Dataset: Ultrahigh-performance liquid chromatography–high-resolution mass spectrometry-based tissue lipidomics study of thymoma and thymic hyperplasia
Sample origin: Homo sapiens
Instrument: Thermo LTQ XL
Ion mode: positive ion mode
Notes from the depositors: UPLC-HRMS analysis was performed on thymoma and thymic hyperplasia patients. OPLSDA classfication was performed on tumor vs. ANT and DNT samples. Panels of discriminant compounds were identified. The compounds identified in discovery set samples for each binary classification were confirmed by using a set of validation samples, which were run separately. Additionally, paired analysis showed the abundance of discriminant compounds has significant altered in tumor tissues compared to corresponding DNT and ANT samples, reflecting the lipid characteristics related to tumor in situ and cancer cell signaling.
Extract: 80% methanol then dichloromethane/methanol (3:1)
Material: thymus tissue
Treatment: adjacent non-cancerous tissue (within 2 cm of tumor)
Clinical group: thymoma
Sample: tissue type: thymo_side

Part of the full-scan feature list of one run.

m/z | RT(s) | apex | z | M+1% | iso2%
128.070 | 160 | 3.7e3 | - | - | -
116.081 | 160 | 3.5e3 | - | - | -
116.106 | 161 | 1.4e4 | - | - | -
198.701 | 161 | 3.2e3 | - | - | -
884.663 | 162 | 1.4e4 | 1 | 41 | 12
178.036 | 162 | 4.2e3 | - | - | -
113.107 | 163 | 5.3e4 | - | - | -
790.557 | 163 | 3.8e4 | 1 | 38 | -
445.365 | 163 | 8.1e3 | - | - | -
640.532 | 163 | 8.1e3 | 1 | 33 | -
516.424 | 164 | 3.7e4 | 1 | 22 | -
113.070 | 164 | 6.7e3 | - | - | -
488.392 | 164 | 6.4e3 | 1 | 35 | -
240.268 | 165 | 3.6e3 | - | - | -
130.086 | 167 | 2.1e4 | - | - | -
834.583 | 168 | 5.3e4 | 1 | 33 | 10
100.111 | 168 | 2.3e4 | - | - | -
196.813 | 168 | 5.4e3 | - | - | -
696.538 | 168 | 4.8e3 | - | - | -
756.548 | 168 | 4.7e3 | - | - | -
381.277 | 169 | 9.4e3 | - | - | -
131.117 | 169 | 3.9e3 | - | - | -
382.285 | 170 | 1.5e4 | 1 | 21 | -
596.507 | 170 | 7.7e3 | 1 | 25 | -
198.703 | 170 | 3.0e3 | - | - | -
149.128 | 170 | 3.0e3 | - | - | -
125.070 | 171 | 6.3e3 | - | - | -
684.537 | 171 | 4.5e3 | 1 | 46 | -
792.559 | 171 | 3.1e3 | - | - | -
840.636 | 174 | 1.3e4 | 1 | 41 | 11
800.576 | 174 | 1.1e4 | 1 | 40 | -
475.355 | 174 | 5.6e3 | - | - | -
312.325 | 174 | 5.2e3 | - | - | -
489.219 | 174 | 3.8e3 | - | - | -
792.535 | 174 | 3.1e3 | - | - | -
338.341 | 177 | 5.8e4 | 1 | 14 | -
383.398 | 177 | 3.4e4 | 1 | 12 | -
675.673 | 177 | 2.7e4 | 1 | 37 | -
710.553 | 177 | 6.9e3 | - | - | -
649.657 | 177 | 6.3e3 | 1 | 50 | -
552.480 | 178 | 5.7e3 | 1 | 23 | -
355.367 | 178 | 4.1e3 | - | - | -
198.706 | 178 | 3.6e3 | - | - | -
816.573 | 179 | 6.3e4 | 1 | 40 | -
446.373 | 180 | 4.2e3 | 1 | 36 | -
682.522 | 180 | 3.5e3 | - | - | -
798.561 | 181 | 1.4e4 | - | - | -
111.091 | 182 | 4.4e4 | - | - | -
157.133 | 182 | 3.7e3 | - | - | -
818.588 | 184 | 3.1e4 | 1 | 39 | 12
194.060 | 184 | 6.0e3 | - | - | -
878.644 | 187 | 5.2e3 | 1 | 54 | 29
508.454 | 187 | 4.2e3 | - | - | -
218.060 | 187 | 3.5e3 | - | - | -
117.138 | 188 | 4.8e4 | - | - | -
149.128 | 188 | 3.6e3 | - | - | -
134.986 | 189 | 8.6e3 | - | - | -
113.107 | 191 | 5.2e4 | - | - | -
796.610 | 191 | 7.7e3 | 1 | 41 | -
196.810 | 192 | 4.5e3 | - | - | -
596.219 | 192 | 3.3e3 | - | - | -
184.180 | 195 | 5.4e3 | - | - | -
102.128 | 195 | 3.9e3 | - | - | -
730.497 | 195 | 3.0e3 | - | - | -
196.808 | 196 | 5.5e3 | - | - | -
670.465 | 196 | 3.9e3 | - | - | -
267.982 | 197 | 1.5e4 | - | - | -
113.107 | 199 | 5.4e4 | - | - | -
698.495 | 200 | 6.3e3 | 1 | 41 | -
774.524 | 200 | 4.0e3 | - | - | -
445.365 | 200 | 3.8e3 | - | - | -
196.811 | 203 | 5.2e3 | - | - | -
198.709 | 203 | 3.2e3 | - | - | -
488.392 | 204 | 1.5e4 | 1 | 18 | -
156.149 | 204 | 3.1e3 | - | - | -
141.113 | 205 | 1.7e4 | - | - | -
433.365 | 205 | 3.2e3 | - | - | -
520.433 | 207 | 6.6e3 | 1 | 38 | -
965.977 | 207 | 3.4e3 | - | - | -
752.583 | 207 | 3.2e3 | 1 | 47 | -
121.122 | 208 | 5.5e4 | - | - | -
434.373 | 208 | 1.5e4 | 1 | 22 | -
799.563 | 208 | 6.6e3 | - | - | -
196.812 | 208 | 4.9e3 | - | - | -
144.981 | 208 | 4.0e3 | - | - | -
415.355 | 208 | 3.6e3 | - | - | -
111.054 | 210 | 4.8e3 | - | - | -
198.706 | 210 | 3.5e3 | - | - | -
476.407 | 211 | 4.7e3 | - | - | -
935.957 | 212 | 3.0e3 | - | - | -
431.349 | 214 | 5.7e3 | 1 | 23 | -
462.391 | 216 | 5.5e3 | - | - | -
774.524 | 217 | 4.5e3 | 1 | 60 | -
126.054 | 219 | 1.2e4 | - | - | -
640.191 | 220 | 1.1e4 | 1 | 37 | 24
936.291 | 220 | 3.8e3 | - | - | -
673.524 | 220 | 3.3e3 | - | - | -
936.626 | 220 | 3.1e3 | - | - | -
552.194 | 223 | 4.2e3 | 1 | 43 | -
615.157 | 224 | 5.0e3 | 1 | 43 | -
